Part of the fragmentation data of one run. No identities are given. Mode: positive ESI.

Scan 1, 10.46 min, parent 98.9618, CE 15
93.4015:100

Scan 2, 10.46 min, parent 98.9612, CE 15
80.9834:100 75.0117:58 91.0221:38 73.1063:28 73.9645:27 60.9143:23 63.0022:23 50.9524:22 52.9594:21 55.8962:19 75.8991:18 65.8913:15 84.8693:14 50.9844:14

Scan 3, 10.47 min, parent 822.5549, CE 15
322.9921:100 815.1725:59 795.8871:59 751.5089:59 61.0186:51 820.8491:48 64.0939:47 484.9595:43 815.7645:43 664.6992:36 395.7910:33 350.0189:33 182.1099:32 767.6818:29

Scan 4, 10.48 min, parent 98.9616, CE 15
75.7468:100

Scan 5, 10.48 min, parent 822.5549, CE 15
200.7741:100 318.1957:32 708.3744:23 778.4358:19 744.4264:19 449.8364:18 618.3537:18 665.2460:17 604.2619:16 655.6757:16 818.6904:16 810.4182:16 129.1017:14 770.9924:13

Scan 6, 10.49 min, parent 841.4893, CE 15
836.7672:100 754.6613:81 815.9651:75 450.1131:62 690.2874:57 765.1541:54 794.7679:53 129.1021:45 727.7155:44 768.8220:43 796.4131:42 613.3390:42 136.0786:41 579.9350:41

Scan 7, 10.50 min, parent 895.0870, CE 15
865.0229:100 838.6900:68 849.4307:60 891.8668:57 852.9464:57 164.0107:52 90.9224:46 801.8008:43 853.3268:40 59.9043:38 841.2371:36 877.7451:30 61.0116:30 868.6175:29

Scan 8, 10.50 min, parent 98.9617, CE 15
67.4308:100 69.6596:59

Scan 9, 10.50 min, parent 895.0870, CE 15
233.8081:100 887.0288:72 830.4116:52 876.8192:52 736.9839:50 801.7603:45 877.5961:43 542.3385:38 811.0382:35 889.2951:35 769.1310:33 871.0239:33 813.1518:30 818.9413:29

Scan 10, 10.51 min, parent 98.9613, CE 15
93.0822:100 58.9237:76 57.9832:40 64.9754:37 82.9623:32 56.0859:29 75.0089:24 63.9484:21 80.9364:19 52.9157:17 74.9084:15 73.0803:9 86.9751:8 96.8708:8

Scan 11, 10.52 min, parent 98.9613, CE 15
76.0731:100

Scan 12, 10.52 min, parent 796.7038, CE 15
99.9210:100 70.9764:97 760.2913:86 741.2969:63 336.1677:62 211.2093:59 207.0596:56 56.8925:49 785.2557:48 740.4511:44 793.9909:42 284.9118:39 67.9772:39 113.9022:36

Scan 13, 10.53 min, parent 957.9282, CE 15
835.8665:100 823.2816:79 948.9399:75 940.5203:69 723.5336:68 877.9435:67 746.4094:63 920.6431:55 852.2518:54 907.1717:52 949.8800:48 872.2045:46 870.5899:46 937.2686:44

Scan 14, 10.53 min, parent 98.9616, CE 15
78.2210:100 87.1501:40

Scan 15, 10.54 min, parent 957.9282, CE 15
738.2393:100 716.0633:85 931.3115:85 808.5696:85 710.5353:70 835.7766:69 733.4498:67 891.9506:67 642.9282:65 847.9503:65 933.9658:60 843.5776:60 845.4746:58 463.1514:56

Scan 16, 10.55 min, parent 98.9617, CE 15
60.9140:100 81.0603:57 78.9781:52 57.8942:42 61.0402:38 59.0138:36 93.0699:30 85.9126:28 52.9411:27 88.0036:20 56.0368:19 58.9215:14 57.0783:14 75.0646:11

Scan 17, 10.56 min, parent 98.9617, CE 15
95.9616:100 55.4978:58 95.9329:56

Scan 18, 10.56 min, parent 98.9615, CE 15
71.9142:100 81.9868:60 63.9588:43 82.9076:37 92.0586:27 91.8693:27 80.9515:24 88.8803:24 75.0712:23 58.9397:23 96.9288:22 65.9093:22 75.0507:19 59.0262:17

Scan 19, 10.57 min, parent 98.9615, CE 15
65.5221:100 75.7670:56

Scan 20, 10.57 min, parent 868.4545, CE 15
813.0156:100 853.5498:53 827.3658:43 768.1643:42 827.5791:40 847.9869:40 865.9675:36 862.4421:31 66.0007:30 830.5156:30 825.7437:30 839.8997:29 690.6439:28 866.1393:27

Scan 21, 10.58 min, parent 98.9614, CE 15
99.3756:100

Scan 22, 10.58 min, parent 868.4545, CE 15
369.6974:100 851.6332:43 582.0290:39 768.2846:36 848.1409:31 84.0833:29 818.5789:29 136.0730:29 829.0783:28 850.7497:27 688.6989:22 720.8569:20 634.7000:19 172.0718:19

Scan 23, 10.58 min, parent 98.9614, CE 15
65.5739:100 68.1337:84 95.8634:37

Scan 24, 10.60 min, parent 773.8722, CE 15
499.1305:100 731.0889:29 766.8053:20 599.1796:18 606.8380:16 732.5541:15 524.6166:14 249.7237:13 661.5827:13 206.8736:12 120.0811:11 140.0910:11 141.0990:11 186.1260:11

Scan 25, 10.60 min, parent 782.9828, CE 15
771.1232:100 621.4717:68 720.3859:51 673.0778:44 750.1948:41 652.9653:33 455.7386:31 341.3044:28 594.3176:28 279.1176:26 565.7617:26 92.0593:25 120.0814:24 742.9094:24

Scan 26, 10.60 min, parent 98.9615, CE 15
95.8998:100

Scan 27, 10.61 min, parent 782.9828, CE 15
712.8068:100 673.7651:48 779.7549:42 574.1169:30 473.2295:29 588.6015:29 691.8343:28 743.4278:27 481.2029:26 129.1025:26 648.3064:25 318.1208:24 570.2358:23 320.1368:23

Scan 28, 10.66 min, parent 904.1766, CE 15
815.5779:100 888.5523:81 793.7424:73 244.9450:65 802.8547:56 779.8326:54 644.1132:52 710.1796:47 794.8016:46 134.0966:46 70.0670:44 832.6396:41 687.3516:40 626.2940:39

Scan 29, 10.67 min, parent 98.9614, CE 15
91.0770:100

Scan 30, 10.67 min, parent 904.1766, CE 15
220.9113:100 878.3538:22 848.8865:20 677.8978:11 554.8649:10 798.6981:10 824.9661:10 899.5842:10 868.1042:9 823.4239:9 740.1141:9 733.8268:8 833.3504:8 330.1878:8

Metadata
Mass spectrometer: Waters SYNAPT G2-S
